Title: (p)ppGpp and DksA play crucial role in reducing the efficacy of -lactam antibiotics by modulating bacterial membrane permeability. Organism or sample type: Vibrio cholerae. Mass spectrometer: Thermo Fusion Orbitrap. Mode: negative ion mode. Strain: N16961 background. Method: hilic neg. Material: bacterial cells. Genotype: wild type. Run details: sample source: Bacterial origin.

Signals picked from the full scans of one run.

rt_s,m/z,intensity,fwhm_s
352,368.8357,1.1e4,16
352,246.8142,9.8e3,18
352,346.7887,9.8e3,14
352,117.0555,9.4e3,104
352,556.0493,8.2e3,9
352,159.9922,8.2e3,18
352,470.6094,7.4e3,37
352,248.8115,7.0e3,18
352,322.8014,6.7e3,21
352,384.8672,6.7e3,18
352,282.9630,6.5e3,14
352,254.8848,6.5e3,16
352,328.8174,6.4e3,14
352,362.8201,6.1e3,28
352,310.9346,6.0e3,21
352,215.0099,6.0e3,50
352,374.0873,5.9e3,7
352,272.8563,5.9e3,19
352,213.1497,5.7e3,43
354,174.0407,4.7e4,14
354,784.1505,4.0e4,7
354,156.0301,3.0e4,12
354,316.1516,2.6e4,14
354,808.1193,2.2e4,11
354,259.1301,1.9e4,16
354,257.0781,1.8e4,9
354,189.0880,1.6e4,11
354,346.1622,1.3e4,16
354,294.9032,1.1e4,16
354,143.9784,1.1e4,69
354,149.0340,1.0e4,7
354,320.7469,9.6e3,18
354,286.8901,8.9e3,23
354,240.7982,8.9e3,37
354,370.8334,6.9e3,21
354,418.7239,6.2e3,18
354,195.0510,5.7e3,25
356,354.9940,1.9e4,12
356,268.9474,1.6e4,7
356,425.5690,1.6e4,9
356,244.9028,1.6e4,11
356,846.0749,1.5e4,7
356,590.0797,1.5e4,7
356,422.5332,1.3e4,9
356,133.0324,1.1e4,23
356,262.9729,8.4e3,7
356,206.9469,7.4e3,7
356,246.9001,7.2e3,9
356,228.9288,6.1e3,7
356,394.7652,5.8e3,7
358,352.9970,3.6e4,12
358,356.9927,1.5e4,12
358,766.1083,1.3e4,9
358,386.0336,5.6e3,7
359,318.0235,4.0e4,7
359,221.9756,2.7e4,12
359,716.0519,2.6e4,7
359,288.0727,2.4e4,9
359,442.9435,2.4e4,5
359,204.0045,2.1e4,12
359,486.0435,1.8e4,7
359,444.9410,1.4e4,11
359,132.6071,1.3e4,12
359,246.9975,1.3e4,11
359,332.1466,1.2e4,11
359,267.9634,1.2e4,14
359,426.9696,1.1e4,11
359,351.9976,8.9e3,9
359,193.0354,6.1e3,14
361,538.0461,5.2e4,9
361,229.0354,4.9e4,11
361,281.9789,4.8e4,14
361,781.0302,4.8e4,7
361,390.9930,4.4e4,9
361,247.0461,4.0e4,7
361,146.0666,3.7e4,9
361,739.0300,3.0e4,7
361,829.0403,2.6e4,7
361,72.9929,2.4e4,14
361,723.0557,2.1e4,7
361,420.0899,2.1e4,9
361,181.9859,1.8e4,9
361,298.0337,1.5e4,9
361,266.0050,1.5e4,14
361,248.0777,1.5e4,7
361,175.0247,1.5e4,11
361,218.0670,1.3e4,19
361,337.0631,1.3e4,9
361,163.0247,1.1e4,14
361,741.0305,1.0e4,12
361,522.0724,9.9e3,7
361,264.0726,8.5e3,7
361,264.9660,8.4e3,7
361,125.0243,7.7e3,11
363,165.0192,5.3e4,51
363,304.0676,5.2e4,7
363,646.2583,4.4e4,7
363,146.0625,3.6e4,9
363,791.0843,3.4e4,7
363,171.0298,3.0e4,9
363,500.0903,2.6e4,7
363,588.0752,2.5e4,14
363,211.0013,2.4e4,11
363,455.0977,2.3e4,11
363,360.1415,2.2e4,9
363,230.0073,1.9e4,9
363,129.0323,1.7e4,7
363,127.0399,1.4e4,11
363,349.0190,1.3e4,7
363,146.1492,1.3e4,9
363,145.9422,1.3e4,9
363,274.0571,1.2e4,9
363,157.0143,1.2e4,16
363,133.4222,5.7e3,9
365,132.8677,5.3e4,11
365,168.0278,5.2e4,12
365,290.0883,4.5e4,7
365,183.9707,4.1e4,9
365,380.0949,3.6e4,7
365,466.9784,3.2e4,7
365,244.0140,2.9e4,11
365,235.0461,2.6e4,7
365,134.8647,2.6e4,11
365,134.8660,2.3e4,9
365,701.0743,2.2e4,7
365,145.5787,2.1e4,9
365,123.9020,2.0e4,14
365,146.5150,2.0e4,9
365,249.0254,2.0e4,7
365,203.0198,1.8e4,7
365,246.0175,1.8e4,41
365,215.1037,1.7e4,7
365,265.9955,1.7e4,7
365,261.9869,1.6e4,9
365,298.0700,1.5e4,9
365,303.9512,1.5e4,7
365,488.9605,1.4e4,7
365,201.9813,1.2e4,9
365,318.1309,1.2e4,7
365,118.9984,1.2e4,9
365,288.1204,1.1e4,7
365,175.0611,1.1e4,19
365,186.0408,1.1e4,12
365,230.0671,1.0e4,9
365,169.8770,9.7e3,55
365,200.0564,8.2e3,14
365,125.8993,7.6e3,14
365,283.9771,6.9e3,11
365,159.1025,6.5e3,136
365,121.0391,5.5e3,58
365,136.8627,5.2e3,32
366,531.0652,5.1e4,9
366,88.9879,4.9e4,25
366,260.0889,4.2e4,5
366,493.1092,4.0e4,9
366,319.9252,3.5e4,9
366,344.0403,3.3e4,7
366,205.0354,3.3e4,23
366,504.9345,2.7e4,7
366,574.0596,2.6e4,7
366,146.5166,2.6e4,9
366,145.5771,2.5e4,11
366,603.0042,2.4e4,9
366,156.0665,2.3e4,12
366,228.0490,2.2e4,12
366,241.0944,1.9e4,9
366,213.0041,1.5e4,32
366,125.9001,1.2e4,9
366,136.8631,1.1e4,12
366,98.9557,1.1e4,9
366,187.0248,9.2e3,14
366,725.0615,8.8e3,12
366,406.5432,8.7e3,9
366,265.1482,8.6e3,12
368,511.1071,4.3e4,5
368,687.1074,4.0e4,9
368,459.6837,3.8e4,9
368,387.1147,3.1e4,9
368,354.0000,2.9e4,9
368,475.1307,2.6e4,12
368,142.0508,2.1e4,11
368,444.0235,1.9e4,7
368,274.1047,1.9e4,9
368,343.5518,1.8e4,7
368,453.2108,1.3e4,7
368,508.0378,1.1e4,7
368,216.0280,1.0e4,9
368,376.0658,9.0e3,9
368,569.0212,8.6e3,9
370,614.6419,4.8e4,7
370,305.0281,4.8e4,7
370,513.1228,3.9e4,7
370,516.0540,3.4e4,14
370,338.9890,3.3e4,5
370,303.0124,3.1e4,7
370,556.0259,2.0e4,7
370,271.0938,1.9e4,7
370,404.1048,1.5e4,9
370,268.9741,1.4e4,7
370,393.9715,1.4e4,9
